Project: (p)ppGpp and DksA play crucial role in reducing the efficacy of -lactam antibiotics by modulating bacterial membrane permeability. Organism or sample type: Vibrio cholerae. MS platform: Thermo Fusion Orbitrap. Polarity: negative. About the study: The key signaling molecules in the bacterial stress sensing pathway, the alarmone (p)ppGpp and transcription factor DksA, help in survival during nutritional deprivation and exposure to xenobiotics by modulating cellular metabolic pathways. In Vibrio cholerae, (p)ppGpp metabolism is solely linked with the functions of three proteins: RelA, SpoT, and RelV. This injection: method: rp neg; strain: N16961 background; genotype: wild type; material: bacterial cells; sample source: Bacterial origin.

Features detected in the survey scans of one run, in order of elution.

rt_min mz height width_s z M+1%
8.17 178.949 1.0e4 174 - -
8.17 193.009 8.4e3 46 - -
8.17 224.979 7.7e3 44 - -
8.17 118.992 5.4e3 94 - -
8.17 204.925 5.1e3 35 - -
8.20 297.135 2.0e4 11 - -
8.20 254.990 1.3e4 71 - -
8.20 291.986 9.4e3 23 - -
8.20 395.035 7.9e3 60 - -
8.20 248.979 7.2e3 11 - -
8.20 520.837 5.9e3 53 - -
8.20 640.840 5.1e3 37 - -
8.20 127.040 4.9e3 16 - -
8.23 349.013 1.4e4 75 - -
8.23 257.005 9.0e3 60 - -
8.23 237.036 8.7e3 44 - -
8.23 213.016 8.6e3 27 - -
8.23 229.010 8.1e3 20 - -
8.23 159.007 7.9e3 96 - -
8.23 264.935 7.1e3 90 - -
8.23 275.016 6.8e3 12 - -
8.23 320.982 5.8e3 11 - -
8.23 174.829 5.0e3 35 - -
8.23 357.995 4.7e3 14 - -
8.26 292.011 9.7e3 46 - -
8.26 321.997 7.9e3 23 - -
8.26 101.934 6.7e3 9 - -
8.26 547.857 6.4e3 120 - -
8.26 193.051 5.7e3 18 - -
8.26 134.894 5.0e3 14 - -
8.29 207.005 1.5e4 67 - -
8.29 315.028 1.1e4 46 - -
8.29 363.029 8.2e3 51 - -
8.29 262.995 8.1e3 32 - -
8.29 412.899 5.0e3 14 - -
8.32 395.909 1.9e4 130 - -
8.32 334.998 1.6e4 62 - -
8.32 381.019 1.6e4 67 - -
8.32 372.994 7.9e3 11 - -
8.32 332.922 7.2e3 172 - -
8.32 185.003 6.7e3 23 - -
8.32 492.899 5.4e3 18 - -
8.35 282.978 1.1e4 23 - -
8.35 248.887 9.9e3 227 - -
8.38 309.997 3.2e4 23 - -
8.38 261.017 1.3e4 20 - -
8.38 325.988 9.8e3 23 - -
8.38 576.864 8.2e3 55 - -
8.38 361.013 7.8e3 43 - -
8.38 329.007 7.6e3 46 - -
8.38 295.021 5.9e3 18 - -
8.41 145.087 3.5e4 9 - -
8.41 206.989 3.3e4 16 - -
8.41 164.927 3.1e4 305 - -
8.41 208.984 2.4e4 25 - -
8.41 422.991 1.1e4 39 - -
8.41 243.124 1.0e4 7 - -
8.41 303.028 7.5e3 43 - -
8.41 198.923 7.0e3 64 - -
8.41 432.866 6.3e3 55 - -
8.43 304.987 3.5e4 51 - -
8.43 171.103 2.6e4 9 - -
8.43 204.989 2.3e4 36 - -
8.43 319.039 2.2e4 52 - -
8.43 311.944 1.2e4 73 - -
8.43 277.009 8.9e3 39 - -
8.43 281.006 8.1e3 51 - -
8.43 437.007 7.2e3 21 - -
8.43 275.880 6.5e3 14 - -
8.46 268.985 3.3e4 34 - -
8.46 259.934 2.7e4 206 - -
8.46 233.004 1.3e4 50 - -
8.46 354.003 1.2e4 41 - -
8.46 440.889 8.7e3 48 - -
8.46 650.869 8.2e3 64 - -
8.46 225.016 7.9e3 48 - -
8.49 305.023 3.5e4 78 - -
8.49 170.987 1.6e4 44 - -
8.49 205.009 1.4e4 62 - -
8.49 272.981 1.3e4 39 - -
8.49 452.850 8.3e3 50 - -
8.49 427.005 8.3e3 35 - -
8.49 154.992 7.7e3 14 - -
8.49 142.992 7.5e3 46 - -
8.49 283.021 6.4e3 50 - -
8.52 319.003 2.7e4 66 - -
8.52 186.999 2.1e4 27 - -
8.52 462.879 1.6e4 227 - -
8.52 463.896 1.4e4 121 - -
8.52 360.239 1.3e4 11 - -
8.52 531.884 1.3e4 101 - -
8.52 352.988 1.2e4 60 - -
8.52 239.011 7.1e3 34 - -
8.52 370.887 6.6e3 14 - -
8.52 236.999 6.2e3 73 - -
8.55 274.996 2.4e4 36 - -
8.55 333.018 2.3e4 64 - -
8.55 307.003 2.2e4 32 - -
8.55 255.026 1.8e4 48 - -
8.55 309.014 1.3e4 32 - -
8.55 316.875 1.3e4 172 - -
8.55 350.928 1.2e4 108 - -
8.55 271.017 1.2e4 52 - -
8.55 90.996 9.4e3 16 - -
8.55 304.914 8.7e3 142 - -
8.55 214.994 8.1e3 59 - -
8.55 393.976 7.1e3 28 - -
8.55 307.022 6.0e3 14 - -
8.58 306.982 3.5e4 9 - -
8.58 447.130 1.8e4 7 - -
8.58 91.014 1.5e4 18 - -
8.58 175.969 1.3e4 222 - -
8.58 243.956 1.3e4 153 - -
8.58 371.993 1.0e4 28 - -
8.58 257.919 8.6e3 69 - -
8.58 219.005 7.6e3 57 - -
8.58 231.944 7.5e3 121 - -
8.58 427.041 7.2e3 11 - -
8.61 325.013 2.1e4 23 - -
8.61 236.996 1.9e4 57 - -
8.61 146.961 1.8e4 69 - -
8.61 174.999 1.6e4 23 - -
8.61 287.033 1.3e4 69 - -
8.61 327.992 1.2e4 20 - -
8.61 386.009 9.1e3 28 - -
8.61 598.854 8.6e3 82 - -
8.61 347.034 8.0e3 43 - -
8.61 343.979 7.8e3 12 - -
8.64 300.991 3.3e4 28 - -
8.64 121.944 3.1e4 233 - -
8.64 321.018 1.6e4 48 - -
8.64 312.992 1.6e4 25 - -
8.64 285.017 1.5e4 50 - -
8.64 253.011 1.3e4 62 - -
8.64 346.997 9.3e3 41 - -
8.64 324.017 8.6e3 43 - -
8.64 284.925 7.8e3 64 - -
8.64 605.888 7.3e3 69 - -
8.67 278.991 2.5e4 11 - -
8.67 190.994 2.4e4 39 - -
8.67 367.004 2.0e4 75 - -
8.67 365.025 1.8e4 52 - -
8.67 174.002 1.8e4 115 - -
8.67 351.045 1.6e4 46 - -
8.67 215.922 1.4e4 94 - -
8.67 195.005 1.3e4 28 - -
8.67 159.103 1.3e4 16 - -
8.67 233.155 1.0e4 271 - -
8.67 284.981 8.6e3 55 - -
8.67 401.852 8.5e3 126 - -
8.67 418.916 8.4e3 105 - -
8.67 572.852 8.4e3 55 - -
8.67 372.974 7.3e3 7 - -
8.70 144.992 3.5e4 215 - -
8.70 242.986 3.4e4 27 - -
8.70 383.015 3.0e4 53 - -
8.70 257.002 2.1e4 43 - -
8.70 263.012 1.8e4 39 - -
8.70 582.881 1.7e4 103 - -
8.70 301.048 1.0e4 30 - -
8.70 299.032 9.3e3 21 - -
8.70 313.881 8.4e3 55 - -
8.70 274.976 6.7e3 7 - -
8.73 289.008 3.2e4 53 - -
8.73 369.036 3.1e4 48 - -
8.73 260.997 3.1e4 32 - -
8.73 294.999 2.5e4 25 - -
8.73 90.993 1.6e4 55 - -
8.73 148.950 1.2e4 101 - -
8.73 379.931 1.1e4 105 - -
8.73 345.018 8.4e3 30 - -
8.73 385.880 8.1e3 78 - -
8.73 228.964 7.5e3 73 - -
8.76 311.013 3.5e4 25 - -
8.76 197.963 3.1e4 233 - -
8.76 757.169 3.1e4 12 - -
8.76 303.007 3.0e4 59 - -
8.76 286.976 2.7e4 12 - -
8.76 202.994 2.4e4 28 - -
8.76 220.984 2.0e4 37 - -
8.76 327.005 2.0e4 28 - -
8.76 162.999 1.1e4 78 - -
8.76 396.994 1.0e4 46 - -
8.76 364.878 9.2e3 75 - -
8.76 234.984 9.1e3 18 - -
8.76 454.997 9.0e3 28 - -
8.76 329.023 8.9e3 14 - -
8.76 414.985 8.2e3 14 - -
8.76 371.035 8.1e3 16 - -
8.79 292.987 3.6e4 21 - -
8.79 371.015 2.9e4 60 - -
8.79 269.002 2.5e4 59 - -
8.79 252.991 2.4e4 57 - -
8.79 267.006 2.1e4 50 - -
8.79 317.023 1.8e4 57 - -
8.79 391.897 1.7e4 114 - -
8.79 300.969 1.5e4 11 - -
8.79 265.011 1.4e4 48 - -
8.79 342.002 1.2e4 20 - -
8.79 317.952 7.8e3 20 - -
